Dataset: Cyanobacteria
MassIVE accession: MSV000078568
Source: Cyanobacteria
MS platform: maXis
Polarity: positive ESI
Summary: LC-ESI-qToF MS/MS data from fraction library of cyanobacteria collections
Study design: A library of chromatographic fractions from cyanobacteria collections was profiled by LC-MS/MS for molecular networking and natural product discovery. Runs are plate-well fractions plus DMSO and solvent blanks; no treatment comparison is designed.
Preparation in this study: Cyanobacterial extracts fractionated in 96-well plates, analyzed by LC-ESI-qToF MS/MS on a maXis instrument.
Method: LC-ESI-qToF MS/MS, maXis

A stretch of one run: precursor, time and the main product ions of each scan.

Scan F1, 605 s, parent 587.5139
productMz = [585.3788,517.3931,523.2249,367.3162,309.0370,459.3331,354.8918,386.3516,521.1458,554.3800,559.4380,233.1088,316.8359,158.9624,371.3556,450.8199,585.1873,200.9479,583.9168,129.0529,278.2784,254.1648]
i = [100,85,53,50,49,47,45,45,44,44,41,41,41,40,38,38,38,37,37,36,36,36]

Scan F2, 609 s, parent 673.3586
productMz = [600.2639,627.2511,609.2477,599.2695,655.2767,537.2285,483.2264,482.3042,583.2621,200.9528,265.9703,612.2162,569.2552,610.2465,207.0936,652.5995,655.4450,671.4917,273.1892,312.2929,209.1063,511.2929]
i = [100,89,66,63,45,43,42,41,40,36,34,34,33,33,32,32,31,31,30,29,29,28]

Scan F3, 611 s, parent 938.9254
productMz = [466.5316,467.5355,226.9474,413.2601,90.9739,494.5659,468.5431,253.1029,807.5341,288.8492,151.1068,421.2239,452.2622,547.4927,889.2308,731.5648,158.9649,256.1455,426.3252,520.8959,536.9167,845.7821]
i = [100,54,16,9,7,7,7,6,6,6,6,5,5,5,5,5,5,5,5,5,5,5]

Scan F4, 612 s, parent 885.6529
productMz = [494.5650,495.2964,495.5638,413.2610,496.3003,496.5746,226.9498,414.2605,410.4651,497.2978,496.2147,492.5437,495.0360,447.0115,430.8286,175.0889,235.1003,260.3257,405.8355,424.8918,804.7700,360.1189]
i = [100,79,48,43,39,13,8,7,5,5,5,5,4,4,4,4,3,3,3,3,3,3]

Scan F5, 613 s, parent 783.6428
productMz = [393.2942,413.2626,394.2986,414.2653,226.9463,395.3055,301.1340,716.7972,394.0693,334.3972,589.4606,393.2281,430.9154,441.3568,273.1852,320.8803,277.1430,306.8876,389.1733,413.1943,417.3111,306.2021]
i = [100,83,33,26,19,12,9,8,8,7,7,7,7,7,7,7,7,7,7,7,6,6]

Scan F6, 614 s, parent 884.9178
productMz = [494.5628,495.5670,495.2993,496.2931,226.9462,414.2559,566.8718,491.2368,498.9182,288.9165,496.3562,660.8809,407.1354,135.0356,220.9219,496.5627,299.0726,283.0631,310.8693,379.9150,451.3574,495.4506]
i = [100,43,23,15,12,10,9,9,8,8,8,7,7,7,7,7,6,6,6,6,6,6]

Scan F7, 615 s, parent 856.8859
productMz = [466.5291,467.5367,226.9508,429.2278,430.9152,427.3526,413.2640,230.1157,584.8783,554.7300,837.6964,853.4837,117.0647,302.2062,467.1936,702.8450,345.2389,467.4259,470.3912,359.2391,551.3551,191.1320]
i = [100,33,18,15,11,11,10,10,9,8,8,8,7,7,7,7,7,7,7,7,7,7]

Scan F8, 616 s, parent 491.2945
productMz = [489.2523,409.3261,242.2803,270.3211,285.3286,226.9550,275.7642,414.2718,215.7813,478.3992,488.8400,158.9575,314.3468,455.5049,488.3290,283.3149,472.4017,285.2720,354.1463,413.2673,451.1668,123.1195]
i = [100,19,14,13,11,11,10,9,9,9,9,9,9,9,9,9,9,8,8,8,8,8]

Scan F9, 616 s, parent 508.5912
productMz = [284.2868,308.8903,413.2711,257.2746,276.1511,408.3138,289.1607,306.8975,479.9023,254.2379,414.7865,465.3292,471.7919,505.4312,453.7621,330.8185,506.4251,173.1010,312.3210,422.2584,492.5514,506.5220]
i = [100,97,90,73,73,63,62,62,56,55,55,55,55,54,53,51,51,50,50,50,49,49]

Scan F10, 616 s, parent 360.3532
productMz = [226.9490,158.9650,334.4049,154.9355,227.9564,275.0936,184.0502,228.1096,358.2747,348.3383,257.7569,335.9317,226.1329,315.8487]
i = [100,35,24,22,20,19,17,17,16,15,15,14,14,13]

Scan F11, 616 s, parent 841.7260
productMz = [508.5412,226.9485,451.3729,413.2652,430.9168,566.8857,362.9207,509.5457,452.3686,239.0602,702.8635,415.2649,409.0582,286.3145,158.9632,360.3460,476.8506,320.8843,411.2834,302.1434,384.9838,587.5348]
i = [100,79,69,60,31,28,21,18,18,15,15,12,11,11,11,11,11,11,10,10,10,10]

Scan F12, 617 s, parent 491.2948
productMz = [489.2560,409.3235,360.3153,270.3067,410.3228,453.3624,489.3937,352.8063,416.3280,158.9624,107.8512,467.3534,242.2802,361.3364,218.9150,267.1169,394.0775,461.1179,342.4196,137.0532,425.8485,430.0236]
i = [100,30,12,11,11,11,9,8,8,8,8,8,7,7,7,7,7,7,6,6,6,6]

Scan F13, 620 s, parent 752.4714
productMz = [709.3793,413.2630,711.3802,710.3818,712.3835,414.2671,693.3419,713.3848,360.3225,696.3604,415.2693,301.1439,749.5018,695.3470,750.4135,655.3289,748.8553,586.4301,191.1763,696.5048,486.1619,709.2165]
i = [100,75,66,64,26,24,12,12,9,6,6,6,5,5,5,4,4,4,4,4,4,4]

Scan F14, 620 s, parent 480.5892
productMz = [395.2725,396.2443,186.0157,415.7921,158.9624,440.2664,286.9546,379.9272,413.2609,440.3081,441.2818,209.0829,394.2520,414.2634,122.0044,256.2921,224.0513,227.0735,124.0820,478.5462]
i = [100,80,72,55,48,47,46,46,46,45,45,44,44,42,41,40,39,38,37,25]

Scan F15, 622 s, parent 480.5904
productMz = [197.2509,188.0207,103.0502,149.9883,414.2556,176.0068,398.2493,413.2520,478.3231,160.0083,107.9650,413.3405,394.2462,296.2024,389.2366,235.1250,214.0451,134.9873,143.9705,411.1164]
i = [100,97,90,82,82,80,80,80,80,77,74,71,69,64,64,62,61,57,57,51]

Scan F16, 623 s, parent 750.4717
productMz = [709.3785,711.3768,710.3838,413.2633,345.2382,712.3795,346.2422,414.2617,713.3845,747.8396,693.3481]
i = [100,53,38,34,25,19,7,6,5,4,4]

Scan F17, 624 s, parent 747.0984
productMz = [709.3773,345.2357,710.3820,711.3783,693.3444,346.2407,413.2617,414.2632,226.9499,343.2172,347.2454,694.3480,653.3300]
i = [100,38,25,25,10,9,9,6,5,5,4,3,3]

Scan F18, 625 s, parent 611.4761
productMz = [244.1737,189.0928,275.1160,388.8588,277.1782,301.7218,226.9467,233.1691,557.3345,576.8956,251.2565,609.9161,273.1421,276.1206,301.1274,442.9132,473.9115,609.2969,135.0517,336.9166,549.4590]
i = [100,86,75,75,72,69,68,68,68,68,66,66,62,62,62,60,58,58,57,57,57]

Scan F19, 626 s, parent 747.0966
productMz = [709.3806,710.3831,345.2365,711.3795,413.2604,346.2436,693.3431,226.9460,694.3453,414.2636,695.3650,709.8775,272.6961,347.2510,653.3237]
i = [100,57,42,26,11,8,6,6,6,4,3,3,3,3,3]

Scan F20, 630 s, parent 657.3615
productMz = [585.2842,495.5674,299.1588,539.2418,655.3666,654.4599,252.8736,320.2566,376.2429,158.9661,435.0859,567.7016,360.3125,524.8164,210.2153,540.2558,270.9231,334.8813,385.1706,416.3845,468.1450,469.2481]
i = [100,82,79,71,71,70,60,60,56,53,49,49,48,48,47,47,46,46,46,46,45,44]

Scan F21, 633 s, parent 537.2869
productMz = [534.4358,493.3479,495.3062,512.9423,372.1667,409.3275,489.3683,179.1824,503.3229,532.3211,425.3245,268.9688,285.2686,499.2720,508.3142,310.7936,471.8150,347.0403,410.3279,115.0369,197.0783,216.9266]
i = [100,94,79,79,76,74,73,71,71,71,69,66,63,63,63,61,61,60,60,59,59,59]

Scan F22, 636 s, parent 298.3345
productMz = [184.8850,252.8730,196.1229,255.1564,182.8907,296.2911,257.2469,251.0706,286.9173,183.1330,231.8825,250.8688,158.9798,236.1421,159.9644,229.0029,203.0598,233.2332,50.0806,221.1706]
i = [100,61,26,26,26,25,25,24,24,23,23,23,21,21,20,19,19,19,18,18]

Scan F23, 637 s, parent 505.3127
productMz = [503.2672,184.8869,256.2634,388.8410,283.2039,456.8405,284.2916,307.6736,393.3386,457.3299,502.3208,143.1475,369.0689,252.8697,292.7523,362.9143,158.9622,185.8907,193.0162,435.1566,285.3012,320.8660]
i = [100,87,80,80,59,57,56,52,52,52,51,49,49,48,48,48,47,47,45,45,44,43]

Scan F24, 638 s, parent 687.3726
productMz = [685.4362,656.2910,599.2579,642.2834,618.4722,659.3084,626.2580,199.0894,542.2269,468.6894,585.3958,263.1216,356.1612,465.1927,683.5425,226.9487,320.2399,599.8249,337.1483,644.3785,375.1557,658.3063]
i = [100,42,24,22,22,20,17,16,15,15,14,14,13,13,13,13,13,13,12,12,12,12]

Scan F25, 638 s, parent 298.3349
productMz = [184.8854,289.0191,245.8977,252.8692,202.8960,155.1043,275.9267,283.1714,186.2171,296.2976]
i = [100,73,69,68,66,58,55,52,49,44]

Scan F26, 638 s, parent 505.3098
productMz = [503.2668,320.8616,388.8532,288.9176,392.8506,186.8941,314.8028,502.4933,354.3642,497.3831,463.2158,256.2622,503.4098,226.9495,437.7694,503.4667,184.1991,435.0667,299.9383,371.1629,184.8915,502.3984]
i = [100,65,64,51,50,48,45,42,40,40,39,38,38,36,36,36,35,35,34,34,33,33]

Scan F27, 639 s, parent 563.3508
productMz = [226.9489,158.9614,430.9130,362.9278,435.2503,517.2545,434.2448,535.3101,294.9298,532.8530,461.2279,536.3050,560.3845,507.2730,536.2798,447.2205,448.2343,433.2066,195.1034,474.2426,475.3095,493.7361]
i = [100,64,64,62,45,38,36,34,34,30,27,27,27,26,25,24,22,22,22,20,20,19]

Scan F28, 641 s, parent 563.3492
productMz = [226.9475,430.9169,362.9252,536.2692,158.9638,435.2534,535.2767,461.2325,294.9384,536.3048,434.2440,447.2201,436.2606,507.2783,560.5228,561.4456,135.0477,433.2017,462.2329,498.9014,537.2713,534.2755]
i = [100,95,74,42,41,41,41,30,30,27,23,22,19,19,18,18,17,17,17,16,16,16]

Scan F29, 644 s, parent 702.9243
productMz = [226.9485,430.9101,158.9605,362.9272,498.9011,566.8834,294.9280,494.5608,700.4499,362.3346,288.9203,295.9420,242.9472,499.9103,698.9809,147.1160,207.0960,363.9518,385.1632,186.9263,392.8260,431.4364]
i = [100,42,33,28,15,14,12,10,10,9,9,9,8,8,8,8,8,8,8,7,7,7]

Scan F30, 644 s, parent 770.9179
productMz = [226.9479,566.8808,498.8972,158.9635,430.9157,362.9254,634.8572,231.0772,473.1284,473.0750,226.9836,345.1533,736.5153,90.9782,200.9552,294.8986,637.8757,412.8589,148.1269,228.9514,402.3868,263.2372]
i = [100,30,25,19,18,13,13,11,11,10,10,10,9,9,8,8,8,8,8,8,8,7]
